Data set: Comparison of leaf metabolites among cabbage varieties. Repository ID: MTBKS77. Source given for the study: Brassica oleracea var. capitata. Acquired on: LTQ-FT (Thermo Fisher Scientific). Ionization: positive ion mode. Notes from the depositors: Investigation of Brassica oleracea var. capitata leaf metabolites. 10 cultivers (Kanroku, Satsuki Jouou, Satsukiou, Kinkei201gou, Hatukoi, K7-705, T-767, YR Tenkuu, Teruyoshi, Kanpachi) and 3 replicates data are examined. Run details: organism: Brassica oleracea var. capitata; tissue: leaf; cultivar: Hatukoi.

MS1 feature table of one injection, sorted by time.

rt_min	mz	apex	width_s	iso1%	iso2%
40.65	381.035	3.6e4	10	-	-
40.65	780.555	1.4e4	27	-	-
40.65	1139.568	1.0e4	33	-	-
40.65	1124.753	9.7e3	15	-	-
40.69	704.511	1.1e4	20	-	-
40.72	687.466	1.0e4	61	-	-
40.72	379.046	1.0e4	16	-	-
40.72	353.724	9.5e3	14	-	-
40.72	725.476	9.2e3	15	-	-
40.72	378.018	7.7e3	8	-	-
40.75	812.417	1.2e4	54	-	-
40.78	315.093	1.3e4	25	-	-
40.78	834.477	9.2e3	12	-	-
40.82	339.345	4.9e4	10	-	-
40.82	308.000	2.3e4	25	-	-
40.82	758.570	2.3e4	284	-	-
40.82	389.112	1.6e4	10	-	-
40.82	540.592	1.2e4	26	-	-
40.82	341.250	9.2e3	47	-	-
40.82	811.441	7.5e3	16	-	-
40.88	338.334	1.9e4	70	-	-
40.88	236.180	1.6e4	100	-	-
40.88	311.995	7.4e3	33	-	-
40.91	599.409	3.8e4	12	33	-
40.91	379.034	2.3e4	57	-	-
40.91	1101.769	8.3e3	46	-	-
40.91	726.471	7.9e3	22	-	-
40.95	1101.632	1.3e4	31	-	-
40.95	672.468	1.2e4	24	-	-
40.98	224.185	1.4e4	88	-	-
40.98	738.507	8.4e3	18	-	-
41.01	308.000	2.6e4	18	-	-
41.01	235.185	7.8e3	14	-	-
41.05	540.938	8.5e3	14	-	-
41.05	383.367	8.0e3	10	-	-
41.08	253.086	2.5e4	27	-	-
41.14	551.853	2.5e4	58	59	-
41.14	309.997	2.4e4	23	-	-
41.14	696.468	1.3e4	85	-	-
41.14	728.509	8.2e3	21	-	-
41.17	454.291	5.3e4	6	-	-
41.17	380.022	2.4e4	806	26	-
41.17	835.522	1.4e4	30	-	-
41.17	236.177	8.1e3	53	-	-
41.21	1101.616	1.4e4	33	104	-
41.21	327.271	1.4e4	10	-	-
41.21	1102.770	1.1e4	21	-	-
41.21	610.306	9.3e3	64	-	-
41.21	1124.757	7.6e3	31	-	-
41.24	851.548	2.2e4	8	-	-
41.24	253.086	2.0e4	10	-	-
41.24	454.279	1.4e4	12	-	-
41.24	1219.779	1.2e4	12	-	-
41.24	1294.755	9.6e3	20	-	-
41.27	834.503	1.4e4	31	-	-
41.27	724.457	1.2e4	51	-	-
41.27	596.475	1.1e4	20	-	-
41.30	381.035	4.2e4	39	-	-
41.30	339.345	4.1e4	24	-	-
41.30	730.529	9.0e3	45	-	-
41.30	725.474	8.6e3	20	-	-
41.34	608.268	1.2e4	28	-	-
41.34	810.341	9.6e3	18	-	-
41.34	376.053	7.5e3	8	-	-
41.37	685.466	2.3e4	77	-	-
41.37	833.500	1.9e4	16	-	-
41.37	1146.755	1.7e4	49	-	-
41.37	713.515	1.0e4	22	-	-
41.37	379.046	8.4e3	27	-	-
41.40	253.086	2.5e4	16	-	-
41.40	380.037	2.2e4	24	-	-
41.40	378.018	1.4e4	33	-	-
41.40	540.623	9.9e3	26	-	-
41.40	810.956	9.7e3	90	-	-
41.44	308.000	2.3e4	33	-	-
41.44	812.421	1.2e4	16	-	-
41.47	249.206	1.4e4	28	-	-
41.47	714.506	1.3e4	30	-	-
41.47	447.250	9.7e3	30	-	-
41.50	711.512	1.2e4	28	-	-
41.50	541.615	1.0e4	20	-	-
41.54	818.914	1.9e4	35	-	-
41.54	1119.653	1.8e4	175	-	-
41.54	716.523	1.3e4	39	-	-
41.54	198.185	1.1e4	8	-	-
41.54	702.538	7.6e3	22	-	-
41.57	835.538	7.7e3	16	-	-
41.63	339.345	3.5e4	8	-	-
41.63	493.117	1.5e4	59	-	-
41.63	811.903	1.1e4	28	-	-
41.63	376.287	8.5e3	22	-	-
41.67	327.271	1.4e4	34	-	-
41.67	741.469	1.1e4	16	-	-
41.67	640.286	1.0e4	70	-	-
41.67	235.186	9.9e3	54	-	-
41.70	727.363	3.5e4	185	-	-
41.70	597.487	2.3e4	18	-	-
41.70	762.528	1.3e4	39	-	-
41.70	1147.756	8.5e3	24	-	-
41.74	339.345	3.0e4	18	-	-
